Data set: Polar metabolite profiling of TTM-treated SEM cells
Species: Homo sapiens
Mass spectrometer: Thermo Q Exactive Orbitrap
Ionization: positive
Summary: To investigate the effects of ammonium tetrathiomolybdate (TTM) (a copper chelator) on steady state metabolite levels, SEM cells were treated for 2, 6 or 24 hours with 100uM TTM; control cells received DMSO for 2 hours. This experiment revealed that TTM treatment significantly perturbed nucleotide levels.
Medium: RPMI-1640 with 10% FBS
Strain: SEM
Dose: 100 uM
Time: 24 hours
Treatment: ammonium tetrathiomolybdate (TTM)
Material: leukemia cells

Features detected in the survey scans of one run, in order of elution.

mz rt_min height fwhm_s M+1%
275.088 12.02 8.2e4 11 -
512.126 12.04 8.2e4 51 -
160.061 12.04 7.7e4 18 -
483.994 12.06 6.3e5 20 13
139.018 12.06 2.9e5 402 -
368.083 12.06 2.7e5 31 -
206.067 12.06 2.3e5 19 -
269.062 12.06 2.3e5 13 -
272.039 12.06 1.1e5 32 -
389.072 12.06 8.4e4 45 -
198.113 12.08 8.2e4 12 -
341.004 12.10 1.2e5 28 -
381.114 12.10 8.4e4 12 -
245.027 12.12 7.7e5 14 -
322.993 12.12 2.8e5 22 -
205.035 12.12 2.4e5 14 -
285.040 12.12 1.6e5 13 -
505.961 12.12 1.2e5 28 -
331.078 12.14 4.1e5 14 -
240.072 12.14 3.7e5 13 -
350.073 12.14 3.1e5 25 -
390.066 12.14 1.4e5 27 -
97.992 12.14 1.3e5 408 -
261.001 12.14 1.2e5 13 -
378.067 12.14 8.5e4 40 -
182.091 12.18 8.8e4 29 -
606.087 12.18 8.3e4 8 -
200.104 12.20 2.2e5 49 -
524.127 12.20 8.2e4 61 -
319.078 12.20 8.2e4 25 -
405.067 12.20 7.7e4 33 -
440.105 12.22 1.2e5 103 -
348.057 12.22 9.6e4 21 -
372.114 12.26 1.2e5 22 -
386.094 12.26 8.6e4 33 -
273.022 12.26 8.0e4 52 -
301.067 12.29 1.1e5 24 -
477.087 12.29 7.9e4 39 -
208.046 12.35 5.6e5 24 -
360.093 12.35 3.1e5 16 -
400.146 12.35 1.3e5 26 -
284.061 12.35 8.9e4 81 -
371.061 12.35 7.7e4 49 -
186.197 12.37 3.5e5 624 -
377.070 12.37 3.0e5 18 -
241.119 12.37 2.6e5 60 -
375.104 12.37 2.2e5 16 -
271.152 12.37 1.9e5 231 -
136.062 12.37 1.9e5 33 -
422.094 12.37 1.7e5 119 -
338.073 12.37 1.4e5 107 -
417.066 12.37 8.7e4 45 -
398.094 12.37 7.7e4 81 -
474.089 12.37 7.7e4 86 -
343.028 12.43 1.6e5 15 -
480.100 12.45 8.6e4 102 -
176.140 12.47 8.2e4 80 -
167.082 12.49 4.6e5 76 -
162.009 12.49 1.9e5 125 -
189.160 12.49 1.7e5 32 -
336.057 12.49 1.4e5 64 -
395.093 12.49 1.2e5 15 -
354.068 12.49 1.2e5 37 -
243.098 12.49 1.0e5 82 -
445.060 12.49 1.0e5 18 -
214.228 12.49 1.0e5 402 -
188.176 12.51 2.6e5 77 -
170.093 12.51 1.4e5 142 -
179.036 12.51 1.3e5 47 -
210.101 12.51 1.3e5 247 -
286.250 12.51 1.0e5 270 -
243.966 12.51 9.0e4 18 -
262.057 12.51 8.2e4 28 -
424.104 12.55 1.2e5 13 -
379.099 12.55 8.3e4 20 -
341.049 12.57 2.2e5 28 -
397.090 12.59 1.1e5 46 -
399.125 12.59 9.4e4 31 -
331.028 12.61 1.5e5 19 -
369.250 12.61 1.4e5 28 -
272.144 12.61 1.0e5 218 -
309.046 12.63 2.1e5 14 -
988.533 12.63 8.8e4 11 -
450.089 12.63 8.4e4 130 -
136.062 12.71 1.8e5 14 -
364.125 12.71 1.6e5 27 -
373.039 12.71 1.5e5 20 -
345.044 12.71 9.4e4 35 -
524.000 12.73 5.8e5 22 15
545.967 12.73 1.1e5 22 -
184.109 12.73 1.0e5 83 -
133.098 12.77 1.5e5 28 -
563.979 12.77 7.8e4 19 -
116.071 12.79 3.1e5 39 -
376.050 12.79 1.7e5 39 -
468.100 12.79 7.7e4 89 -
289.017 12.79 7.6e4 14 -
339.057 12.81 2.9e5 15 -
156.085 12.81 1.9e5 54 -
249.072 12.81 1.3e5 13 -
393.067 12.81 7.8e4 44 -
462.089 12.81 7.8e4 109 -
361.039 12.83 2.1e5 19 -
164.007 12.83 9.2e4 116 -
123.092 12.83 8.0e4 274 -
371.094 12.85 1.6e5 19 -
297.193 12.85 1.3e5 398 -
456.100 12.85 1.1e5 19 -
213.001 12.85 9.6e4 12 -
278.088 12.87 2.9e5 15 -
115.087 12.87 9.8e4 72 -
328.088 12.87 8.2e4 24 -
136.062 12.89 1.6e5 8 -
230.122 12.92 1.6e5 35 -
356.119 12.92 9.7e4 17 -
377.034 12.92 9.0e4 17 -
415.049 12.92 8.8e4 32 -
136.062 12.98 1.7e5 12 -
256.046 12.98 8.5e4 32 -
317.135 13.00 7.8e4 82 -
276.994 13.10 1.0e5 18 -
321.130 13.16 8.0e4 46 -
161.129 13.18 2.5e5 27 -
714.895 13.18 2.1e5 50 -
136.062 13.18 1.8e5 17 -
324.093 13.18 1.7e5 17 -
227.103 13.20 9.0e5 66 -
714.645 13.20 3.1e5 24 -
279.035 13.20 1.2e5 13 -
301.017 13.22 1.2e5 18 -
319.162 13.22 8.9e4 24 -
356.083 13.24 2.0e5 19 -
779.703 13.24 1.4e5 24 -
144.102 13.24 1.1e5 41 -
203.184 13.24 8.2e4 364 -
714.729 13.28 3.0e5 52 -
309.047 13.32 1.1e5 28 -
331.028 13.34 1.6e5 30 -
228.107 13.34 1.0e5 49 -
289.140 13.36 6.1e5 32 14
372.056 13.36 7.7e4 26 -
714.478 13.38 1.5e5 28 -
252.138 13.38 1.1e5 219 -
714.394 13.42 8.1e4 22 -
779.521 13.44 1.6e5 24 -
714.979 13.44 1.5e5 15 -
779.795 13.44 1.0e5 21 -
219.098 13.46 2.0e5 47 -
779.430 13.46 1.7e5 9 -
392.120 13.50 9.6e4 22 -
287.124 13.54 1.7e5 73 -
779.612 13.54 1.7e5 22 -
216.106 13.60 2.3e5 37 23
276.072 13.60 1.3e5 14 -
420.078 13.60 7.9e4 110 -
360.034 13.62 4.7e5 12 -
257.114 13.62 3.9e5 56 -
304.067 13.62 3.2e5 14 -
714.562 13.62 2.2e5 14 -
366.042 13.62 1.2e5 15 -
286.056 13.62 1.0e5 15 -
212.056 13.62 9.5e4 14 -
194.045 13.62 9.1e4 15 -
258.061 13.62 8.6e4 20 -
714.812 13.63 2.4e5 38 -
373.161 13.63 1.6e5 28 -
380.131 13.63 1.3e5 12 -
199.181 13.65 1.2e5 418 -
206.093 13.67 1.1e5 81 -
203.103 13.73 1.1e5 95 -
317.110 13.73 9.7e4 13 -
246.182 13.81 1.4e5 38 -
236.104 13.81 1.3e5 67 -
317.062 13.85 1.7e5 25 -
230.114 13.85 9.3e4 79 -
90.095 13.85 8.2e4 27 -
130.087 13.87 5.7e5 28 -
176.092 13.89 3.0e5 39 -
266.114 13.89 1.3e5 47 -
128.071 13.89 1.0e5 64 -
275.124 13.91 4.0e5 72 16
154.124 13.91 1.7e5 36 -
100.076 14.11 1.2e5 415 -
714.979 14.17 8.1e4 13 -
189.088 14.23 1.8e5 54 -
213.088 14.27 1.2e5 35 -
779.704 14.27 9.8e4 7 -
147.092 14.27 9.4e4 276 -
175.111 14.33 2.5e5 13 -
175.109 14.33 1.0e5 17 -
381.078 14.35 8.5e4 21 -
305.135 14.37 3.0e5 28 -
130.098 14.38 4.5e5 30 -
326.013 14.38 1.3e5 16 -
185.119 14.38 1.2e5 16 -
273.109 14.38 7.7e4 92 -
175.111 14.40 3.3e5 22 -
70.065 14.40 1.3e5 27 -
127.098 14.40 9.3e4 26 -
116.071 14.44 3.6e5 33 -
243.098 14.44 2.7e5 44 -
304.030 14.44 2.7e5 15 -
253.097 14.44 1.0e5 19 -
184.124 14.46 8.7e5 27 -
176.117 14.46 7.1e5 28 7
158.093 14.46 7.0e5 35 8
184.130 14.46 2.6e5 27 -
138.106 14.46 2.0e5 25 -
122.085 14.46 1.2e5 27 -
295.212 14.46 1.1e5 413 -
312.229 14.46 1.0e5 340 -
187.132 14.46 9.5e4 27 -
386.208 14.46 7.7e4 26 -
197.101 14.48 4.1e5 25 -
219.083 14.48 1.4e5 22 -
175.126 14.50 2.5e5 20 -
207.110 14.52 1.5e5 22 -
167.104 14.52 1.3e5 25 -
714.727 14.52 1.1e5 7 -
185.135 14.52 8.0e4 37 -
260.124 14.58 1.3e5 32 -
395.996 14.58 8.5e4 401 -
341.219 14.60 1.1e5 280 -
302.244 14.60 7.7e4 241 -
175.113 14.64 2.0e5 14 -
185.121 14.64 9.4e4 19 -
183.077 14.68 1.5e5 57 -
175.128 14.70 1.5e5 20 -
189.135 14.92 1.5e5 23 -
714.728 14.98 8.2e4 8 -
179.036 15.06 1.2e5 37 -
180.110 15.25 8.0e4 67 -
205.082 15.43 1.5e5 37 -
114.068 15.47 1.1e5 84 -
113.067 15.47 8.4e4 42 -
114.075 15.49 7.9e5 88 -
113.075 15.49 8.3e4 46 -
190.050 15.55 1.3e5 435 -
96.045 15.59 1.2e5 100 -
218.187 15.63 1.6e5 257 -
391.962 15.69 9.7e4 204 -
113.067 15.71 7.7e4 27 -
311.270 15.73 8.5e4 359 -
118.065 15.75 8.6e4 177 -
294.228 15.89 8.8e4 172 -
396.917 15.95 1.1e5 184 -
199.170 15.95 1.0e5 355 -
318.301 15.95 7.9e4 278 -
154.087 15.97 9.7e4 96 -
117.139 16.01 1.2e5 184 -
437.347 16.01 7.8e4 98 -
147.077 16.03 1.9e5 31 -
177.088 16.03 1.1e5 36 -
129.066 16.03 1.0e5 56 -
278.248 16.03 7.7e4 90 -
383.219 16.07 1.0e5 84 -
464.375 16.07 9.4e4 70 -
167.107 16.07 8.3e4 144 -
193.144 16.09 1.0e5 389 -
339.265 16.09 9.7e4 59 -
304.900 16.09 8.7e4 198 -
252.145 16.09 8.5e4 107 -
196.170 16.09 8.0e4 69 -
188.092 16.09 7.9e4 80 -
115.076 16.09 7.7e4 129 -
145.986 16.09 7.7e4 84 -
193.134 16.11 2.4e5 353 -
250.051 16.11 1.4e5 165 -
313.176 16.11 1.1e5 107 -
251.001 16.11 8.2e4 190 -
236.165 16.11 8.1e4 157 -
415.212 16.11 8.0e4 63 -
183.102 16.11 7.8e4 117 -
170.118 16.13 2.1e5 347 -
329.006 16.15 4.3e5 346 11
214.100 16.15 9.3e4 74 -
244.191 16.17 1.9e5 98 -
143.082 16.17 1.4e5 59 -
198.113 16.17 1.3e5 101 -
254.176 16.17 1.1e5 96 -
222.113 16.17 8.0e4 181 -
212.128 16.19 1.1e5 96 -
205.087 16.19 1.1e5 172 -
212.085 16.19 8.9e4 75 -
328.224 16.19 8.9e4 64 -
106.087 16.19 8.4e4 118 -
142.123 16.19 8.1e4 156 -
74.094 16.19 7.8e4 98 -
152.048 16.21 8.7e5 728 -
239.140 16.21 7.4e5 186 14
284.197 16.21 5.2e5 74 16
194.085 16.21 3.2e5 95 21
428.277 16.21 3.0e5 67 24
448.365 16.21 1.3e5 90 -
273.254 16.21 1.2e5 65 -
169.134 16.21 1.1e5 157 -
173.118 16.21 1.1e5 180 -
150.027 16.21 9.9e4 322 -
146.981 16.23 7.7e5 339 5
168.139 16.23 4.7e5 179 10
327.009 16.23 4.6e5 351 -
276.196 16.23 3.2e5 124 -
226.181 16.23 2.8e5 95 16
155.107 16.23 2.3e5 188 -
313.144 16.23 1.6e5 401 -
229.200 16.23 1.2e5 90 -
163.076 16.23 1.2e5 333 -
277.201 16.23 1.2e5 265 -
252.160 16.23 9.7e4 62 -
156.102 16.23 8.8e4 272 -
153.091 16.23 8.5e4 212 -
200.129 16.23 8.3e4 93 -
132.102 16.23 8.3e4 139 -
186.149 16.23 8.2e4 65 -
279.160 16.24 2.7e5 406 22
436.343 16.24 2.5e5 76 -
109.102 16.24 2.0e5 178 -
119.082 16.24 8.4e4 40 -
399.252 16.26 1.7e5 87 -
331.003 16.26 1.4e5 274 -
212.106 16.26 9.1e4 149 -
241.155 16.28 1.6e5 180 -
198.149 16.28 1.4e5 428 -
400.244 16.28 9.3e4 124 -
217.192 16.30 9.7e4 64 -
166.065 16.30 8.2e4 315 -
168.102 16.30 7.6e4 88 -
123.081 16.40 1.1e5 410 -
176.104 16.84 7.8e4 49 -
117.114 17.04 1.2e5 97 -
135.102 17.18 3.7e5 800 -
147.077 17.22 2.8e5 42 -
177.088 17.26 1.1e5 49 -
117.066 17.30 1.4e5 39 -
74.095 17.42 8.1e4 43 -
440.945 17.50 2.3e5 50 -
180.045 17.50 1.7e5 313 -
182.078 17.50 8.9e4 204 -
462.927 17.52 8.6e4 43 -
274.995 17.52 8.4e4 162 -
141.051 17.56 9.3e4 280 -
198.002 17.58 7.9e4 159 -
161.051 17.60 1.4e5 176 -
382.878 17.62 1.1e5 211 -
149.118 17.62 7.9e4 387 -
311.946 17.64 9.8e4 161 -
452.882 17.90 1.9e5 83 -
375.938 17.90 1.5e5 148 -
400.889 17.90 1.4e5 165 -
193.095 17.90 9.5e4 50 -
98.072 17.92 1.2e5 10 -
197.017 17.94 9.5e4 168 -
218.937 17.94 8.4e4 75 -
143.040 18.00 2.7e5 188 -
351.938 18.00 2.0e5 125 17
278.904 18.00 1.0e5 125 -
438.843 18.02 1.2e5 41 -
322.911 18.02 1.0e5 183 -
378.901 18.02 9.7e4 128 -
297.961 18.02 9.5e4 60 -
374.904 18.06 2.7e5 47 15
140.959 18.06 8.3e4 91 -
300.886 18.06 8.2e4 29 -
422.869 18.08 9.7e4 22 -
120.973 18.08 8.7e4 55 -
105.066 18.10 1.5e5 31 -
304.249 18.10 8.1e4 104 -
186.945 18.14 2.2e5 14 -
202.922 18.14 1.4e5 13 -
202.934 18.14 1.3e5 8 -
296.927 18.14 1.2e5 22 -
308.887 18.14 9.0e4 10 -
184.920 18.14 8.7e4 14 -
250.892 18.16 2.0e5 12 -
226.937 18.16 1.6e5 10 -
135.077 18.16 1.2e5 30 -
268.894 18.16 9.4e4 12 -
290.885 18.18 2.2e5 11 -
356.857 18.18 1.4e5 11 -
396.849 18.18 9.8e4 11 -
464.845 18.20 7.7e4 11 -
158.166 18.28 3.4e5 208 -
179.036 18.32 2.5e5 18 -
301.163 18.32 8.1e4 5 -
378.880 18.33 1.4e5 7 -
625.787 18.35 2.0e5 5 -
484.897 18.35 1.3e5 6 -
160.181 18.37 3.0e5 122 -
98.072 18.37 1.3e5 10 -
358.881 18.37 1.2e5 9 -
235.081 18.37 9.6e4 9 -
75.056 18.39 1.4e5 87 -
319.896 18.39 1.0e5 8 -
795.741 18.41 1.5e5 10 -
171.100 18.41 1.2e5 9 -
162.009 18.43 2.7e5 27 -
128.993 18.43 2.3e5 22 -
79.021 18.43 1.1e5 169 -
128.946 18.45 5.5e5 10 -
331.210 18.45 2.9e5 53 -
